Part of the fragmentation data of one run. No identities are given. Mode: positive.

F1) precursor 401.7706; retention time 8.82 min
(86.097, 6.83),(125.000, 14.50),(184.073, 100.00),(185.077, 12.07),(242.009, 21.97),(244.003, 5.45),(255.987, 5.66),(258.001, 6.09),(264.269, 5.45),(270.014, 6.93)

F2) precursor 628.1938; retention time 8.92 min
(223.063, 53.91),(225.043, 25.49),(266.998, 19.80),(281.050, 23.08),(285.009, 34.45),(299.061, 39.79),(355.069, 100.00),(356.069, 36.96),(359.028, 19.18),(371.100, 19.59)

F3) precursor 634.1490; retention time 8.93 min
(223.061, 6.00),(225.058, 5.97),(287.006, 6.39),(299.060, 4.69),(355.072, 5.21),(356.069, 10.10),(357.068, 18.05),(358.069, 11.04),(359.066, 4.98),(634.149, 100.00)

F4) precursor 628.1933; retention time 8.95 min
(223.064, 48.61),(225.043, 27.88),(281.051, 25.88),(285.007, 42.50),(299.062, 42.70),(355.069, 100.00),(356.069, 38.45),(357.067, 20.43),(359.027, 18.91),(371.098, 21.04)

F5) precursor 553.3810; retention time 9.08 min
(225.039, 2.30),(355.074, 2.40),(550.627, 100.00),(551.509, 2.76),(551.630, 42.29),(553.381, 60.55)

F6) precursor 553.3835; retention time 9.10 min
(298.346, 2.17),(550.523, 2.43),(550.627, 100.00),(551.364, 2.67),(551.632, 64.21),(553.379, 40.11)

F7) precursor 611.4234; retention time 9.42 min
(116.115, 1.24),(137.056, 1.56),(173.151, 2.55),(184.077, 1.65),(255.226, 1.85),(264.270, 1.88),(282.282, 1.85),(283.262, 3.35),(609.333, 1.56),(611.422, 100.00)

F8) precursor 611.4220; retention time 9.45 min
(97.066, 1.56),(115.111, 1.51),(255.230, 2.54),(283.265, 1.75),(308.282, 1.49),(611.423, 100.00)

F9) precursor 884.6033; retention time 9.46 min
(146.980, 5.30),(184.073, 20.65),(283.019, 53.91),(284.025, 4.55),(305.980, 15.76),(601.523, 5.80),(605.549, 3.83),(629.548, 5.72),(881.606, 8.83),(884.607, 100.00)

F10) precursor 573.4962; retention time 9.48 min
(571.332, 3.11),(573.494, 100.00)

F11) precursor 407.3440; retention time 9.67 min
(86.097, 3.51),(122.102, 3.21),(124.999, 16.14),(184.074, 100.00),(185.078, 5.38),(262.251, 3.51),(264.267, 49.29),(265.272, 12.89),(405.169, 5.27),(405.244, 2.88)

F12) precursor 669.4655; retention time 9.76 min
(119.087, 1.96),(173.152, 1.68),(264.267, 1.65),(311.293, 2.46),(575.507, 0.88),(648.667, 2.26),(649.668, 1.20),(650.667, 0.97),(651.646, 0.89),(669.465, 100.00)

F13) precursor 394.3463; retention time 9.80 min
(134.096, 15.72),(135.100, 1.96),(179.103, 1.14),(184.073, 5.33),(184.890, 1.58),(264.269, 5.79),(322.258, 2.97),(323.258, 2.41),(379.317, 1.30),(394.346, 100.00)

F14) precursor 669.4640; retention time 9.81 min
(97.102, 1.77),(173.155, 2.76),(264.271, 2.95),(284.815, 3.72),(311.260, 2.62),(311.298, 3.78),(648.665, 2.41),(649.655, 2.08),(667.406, 1.85),(669.466, 100.00)

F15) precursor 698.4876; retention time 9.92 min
(120.965, 1.59),(184.071, 8.24),(223.067, 1.65),(264.276, 1.70),(337.269, 1.67),(355.071, 3.23),(429.087, 1.81),(603.534, 1.70),(605.548, 1.65),(698.486, 100.00)

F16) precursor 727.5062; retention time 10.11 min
(173.151, 1.86),(184.073, 6.84),(361.273, 9.57),(362.276, 3.31),(364.258, 3.48),(587.541, 2.40),(605.551, 1.96),(627.530, 3.00),(685.437, 4.12),(727.505, 100.00)

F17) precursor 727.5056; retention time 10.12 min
(115.111, 1.59),(173.153, 2.93),(184.073, 6.75),(361.274, 6.09),(364.258, 1.59),(583.512, 1.61),(627.537, 2.55),(685.430, 2.49),(725.563, 2.02),(727.507, 100.00)

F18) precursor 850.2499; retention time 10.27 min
(223.064, 21.91),(281.052, 16.09),(299.061, 29.81),(341.018, 15.34),(355.069, 100.00),(356.070, 32.69),(357.067, 18.35),(359.029, 23.39),(371.101, 35.74),(429.088, 25.22)

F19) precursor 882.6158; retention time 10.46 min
(307.262, 2.98),(309.278, 7.01),(310.286, 3.16),(880.609, 2.77),(882.621, 100.00)

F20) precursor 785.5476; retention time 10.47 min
(167.978, 1.94),(173.149, 3.52),(184.072, 15.52),(342.780, 2.01),(481.229, 2.51),(577.523, 2.31),(605.543, 3.04),(782.189, 3.81),(783.182, 5.21),(785.547, 100.00)

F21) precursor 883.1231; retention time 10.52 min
(218.922, 2.21),(307.265, 3.82),(309.280, 10.40),(310.281, 3.82),(796.526, 2.92),(797.517, 3.00),(883.122, 100.00)

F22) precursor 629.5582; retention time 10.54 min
(216.923, 2.64),(223.062, 3.72),(239.122, 2.41),(266.285, 4.32),(355.073, 4.76),(585.533, 4.61),(627.535, 2.99),(629.558, 100.00)

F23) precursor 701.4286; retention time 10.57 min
(184.071, 17.65),(223.063, 8.92),(228.152, 13.67),(355.069, 9.58),(356.072, 8.44),(357.065, 7.71),(497.281, 7.83),(645.364, 100.00),(646.365, 38.92),(699.558, 7.95)

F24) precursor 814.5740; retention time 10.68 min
(162.048, 3.30),(184.074, 27.09),(207.997, 2.91),(254.824, 4.49),(339.285, 3.60),(811.490, 2.51),(812.516, 5.39),(814.569, 100.00)

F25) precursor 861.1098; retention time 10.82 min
(135.118, 2.24),(265.254, 4.23),(307.261, 2.27),(309.284, 8.35),(310.282, 6.47),(689.571, 6.00),(858.257, 3.10),(859.601, 2.30),(861.109, 100.00)

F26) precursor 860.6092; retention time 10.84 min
(307.261, 2.63),(309.278, 6.08),(310.282, 2.70),(689.568, 4.48),(775.517, 2.67),(796.518, 2.42),(857.199, 2.74),(857.562, 3.16),(858.125, 2.08),(860.610, 100.00)

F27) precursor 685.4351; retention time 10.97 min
(685.434, 100.00)

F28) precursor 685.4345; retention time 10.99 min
(685.434, 100.00)

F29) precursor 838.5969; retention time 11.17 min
(307.264, 2.18),(309.278, 11.05),(836.683, 2.32),(838.594, 100.00)

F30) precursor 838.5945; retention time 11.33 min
(251.120, 1.18),(307.261, 2.29),(309.280, 9.41),(310.278, 2.40),(836.123, 1.10),(838.596, 100.00)

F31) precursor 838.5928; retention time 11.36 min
(123.043, 0.97),(149.134, 1.10),(158.963, 1.19),(307.263, 1.18),(309.281, 9.99),(310.284, 1.57),(838.594, 100.00)

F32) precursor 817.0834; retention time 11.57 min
(135.120, 1.68),(216.920, 2.19),(309.278, 5.45),(310.285, 2.47),(813.558, 1.56),(815.577, 2.09),(817.081, 100.00)

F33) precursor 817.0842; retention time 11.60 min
(158.962, 1.95),(226.949, 1.68),(237.112, 1.48),(265.255, 1.76),(309.277, 7.26),(310.281, 1.42),(817.083, 100.00)

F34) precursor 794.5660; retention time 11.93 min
(226.949, 3.59),(309.278, 3.46),(310.282, 3.10),(794.570, 100.00)

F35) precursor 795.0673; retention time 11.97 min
(158.966, 2.33),(167.976, 2.93),(218.919, 3.70),(226.948, 3.70),(238.078, 2.81),(267.121, 2.42),(309.275, 2.45),(743.036, 2.33),(793.423, 2.42),(795.071, 100.00)

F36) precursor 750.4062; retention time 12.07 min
(361.274, 6.91),(392.292, 2.80),(693.351, 2.01),(709.380, 100.00),(710.383, 49.71),(711.379, 50.73),(712.382, 19.41),(713.384, 3.51)

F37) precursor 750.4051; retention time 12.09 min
(361.273, 13.11),(362.278, 2.33),(392.292, 3.91),(693.349, 2.32),(709.380, 100.00),(710.383, 53.12),(711.379, 56.25),(712.380, 20.87),(713.386, 3.90)

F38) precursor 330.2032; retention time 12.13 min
(83.059, 14.15),(124.086, 82.03),(125.071, 9.68),(148.086, 40.53),(165.113, 100.00),(166.097, 23.55),(190.099, 6.20),(207.123, 38.13),(230.139, 16.56),(231.122, 9.56)

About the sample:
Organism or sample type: Homo sapiens
Mass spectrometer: maXis
Study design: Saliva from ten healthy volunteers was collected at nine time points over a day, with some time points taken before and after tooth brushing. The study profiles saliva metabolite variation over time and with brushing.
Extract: methanol
Time: time point 5
Material: saliva
Data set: SEED - Saliva Metabolomics
Repository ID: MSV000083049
